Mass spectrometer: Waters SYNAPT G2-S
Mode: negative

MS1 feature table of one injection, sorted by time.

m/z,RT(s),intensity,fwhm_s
311.218,491,7.5e2,25
225.148,491,5.8e2,20
361.160,491,5.6e2,20
387.233,491,4.7e2,20
355.190,491,3.3e2,32
267.141,491,3.3e2,80
337.176,491,2.5e2,33
340.855,491,2.2e2,77
383.236,494,1.3e3,32
327.213,494,9.3e2,20
262.909,494,3.8e2,20
447.231,498,1.7e3,20
309.203,498,9.6e2,20
297.241,498,8.4e2,12
441.248,498,7.7e2,33
255.194,498,6.2e2,32
599.310,498,3.8e2,60
269.130,498,3.2e2,17
172.958,498,2.9e2,25
356.818,498,2.9e2,57
422.810,498,2.3e2,28
175.862,498,2.1e2,65
286.837,503,3.6e2,73
148.919,503,2.0e2,41
477.194,503,1.8e2,37
271.225,506,2.4e3,21
485.271,506,1.2e3,17
437.212,506,7.1e2,17
295.133,506,6.7e2,45
192.928,506,6.6e2,125
299.219,506,5.8e2,23
266.846,506,3.2e2,37
433.186,506,2.4e2,25
117.151,506,2.2e2,45
157.930,506,2.1e2,33
369.223,511,1.1e3,20
233.153,511,9.0e2,33
341.230,511,7.9e2,21
410.856,511,4.3e2,48
385.254,514,1.0e3,28
353.174,514,6.9e2,37
318.775,514,1.8e2,32
269.210,519,1.7e3,41
529.295,519,5.5e2,20
194.923,519,3.8e2,53
355.244,523,1.2e3,25
291.157,523,8.8e2,17
379.210,523,7.3e2,28
176.859,523,7.0e2,85
263.129,523,5.6e2,57
158.868,523,2.4e2,85
142.925,523,1.9e2,28
210.820,523,1.7e2,64
276.784,526,3.1e2,33
208.824,526,2.4e2,57
198.863,526,2.3e2,45
318.773,526,2.2e2,28
399.269,531,6.8e2,20
416.315,531,4.5e2,40
401.250,534,1.2e3,17
277.142,534,1.2e3,21
174.863,534,9.9e2,93
195.904,534,6.5e2,94
354.824,534,6.1e2,80
196.903,534,3.8e2,122
160.935,534,3.1e2,118
312.167,534,2.1e2,33
118.933,539,5.0e2,101
274.787,539,4.2e2,105
349.201,539,4.0e2,28
176.894,539,4.0e2,129
283.134,539,2.7e2,40
464.873,539,1.5e2,20
295.225,543,1.6e3,17
283.225,543,1.1e3,20
100.926,543,1.0e3,94
480.301,543,4.4e2,52
260.914,543,4.1e2,69
367.208,543,4.0e2,32
422.811,543,3.7e2,45
399.178,547,1.6e3,15
365.227,547,8.6e2,29
473.274,547,6.5e2,45
369.259,547,5.2e2,20
266.849,547,3.2e2,33
266.149,551,5.8e2,70
383.275,551,3.0e2,45
328.900,555,6.5e2,74
429.279,559,1.4e3,20
396.885,559,6.3e2,110
808.651,559,3.2e2,82
490.798,559,2.9e2,69
272.882,563,4.6e2,69
346.811,563,4.5e2,62
331.265,563,4.1e2,54
504.763,563,3.6e2,77
391.244,563,3.0e2,22
724.691,563,2.8e2,37
146.937,563,2.2e2,37
372.809,563,2.0e2,29
187.006,568,2.1e3,69
300.807,568,1.1e3,57
240.833,568,5.9e2,29
102.957,568,5.5e2,57
336.763,568,5.4e2,40
452.751,568,5.3e2,57
536.705,568,4.9e2,52
146.922,568,4.8e2,158
409.238,568,4.4e2,65
588.722,568,4.3e2,60
154.947,568,4.0e2,150
254.850,568,4.0e2,105
101.924,568,3.8e2,150
412.857,568,3.3e2,37
682.799,568,2.8e2,49
344.874,568,2.1e2,29
172.957,568,2.0e2,40
338.757,571,2.2e3,45
118.927,571,2.1e3,142
217.852,571,1.7e3,32
410.854,571,1.4e3,49
478.840,571,1.0e3,37
316.777,571,8.8e2,29
339.757,571,8.4e2,29
400.729,571,8.0e2,29
218.852,571,7.0e2,42
214.858,571,7.0e2,37
177.902,571,6.4e2,77
614.808,571,5.7e2,32
500.653,571,4.9e2,32
477.189,571,4.8e2,69
740.665,571,3.3e2,37
207.897,571,2.9e2,32
496.813,571,2.8e2,52
376.810,571,2.7e2,69
378.748,576,1.2e3,42
395.237,576,7.9e2,12
272.817,576,6.7e2,53
368.792,576,6.6e2,37
101.941,576,5.3e2,129
340.756,576,5.2e2,24
332.840,576,4.8e2,53
416.799,576,3.2e2,37
506.662,576,2.0e2,37
449.318,580,1.3e3,24
284.838,580,1.1e3,49
443.294,580,1.0e3,17
494.812,580,9.4e2,45
236.839,580,8.7e2,45
202.857,580,8.1e2,102
290.857,580,7.8e2,49
782.735,580,6.9e2,37
379.266,580,6.8e2,45
509.160,580,6.7e2,57
526.753,580,6.7e2,44
184.915,580,6.1e2,89
416.702,580,6.0e2,24
604.694,580,5.1e2,49
285.839,580,4.6e2,53
766.753,580,4.5e2,24
484.689,580,4.4e2,42
520.737,580,4.2e2,69
516.626,580,3.6e2,29
312.763,580,3.3e2,77
516.722,580,3.0e2,52
636.726,580,2.8e2,37
648.756,580,2.8e2,45
326.899,580,2.4e2,36
792.677,580,2.0e2,29
342.868,583,2.1e3,97
206.897,583,1.7e3,53
239.834,583,1.6e3,73
510.786,583,9.7e2,33
562.798,583,8.0e2,73
434.187,583,7.2e2,37
588.889,583,5.4e2,28
436.777,583,5.0e2,57
264.854,583,4.4e2,82
435.197,583,4.0e2,49
224.838,583,4.0e2,90
814.676,583,4.0e2,37
209.079,583,2.4e2,33
294.830,583,2.3e2,28
298.787,583,2.2e2,52
204.902,583,1.8e2,33
128.928,588,1.9e3,193
442.801,588,6.9e2,82
400.734,588,6.7e2,28
714.742,588,6.3e2,42
254.807,588,5.6e2,93
296.791,588,4.9e2,57
798.692,588,4.7e2,49
379.270,588,4.6e2,37
468.721,588,4.2e2,77
448.736,588,2.4e2,33
620.663,588,2.2e2,25
672.681,588,2.2e2,57
552.770,588,2.1e2,28
429.190,591,1.8e3,49
374.806,591,1.5e3,77
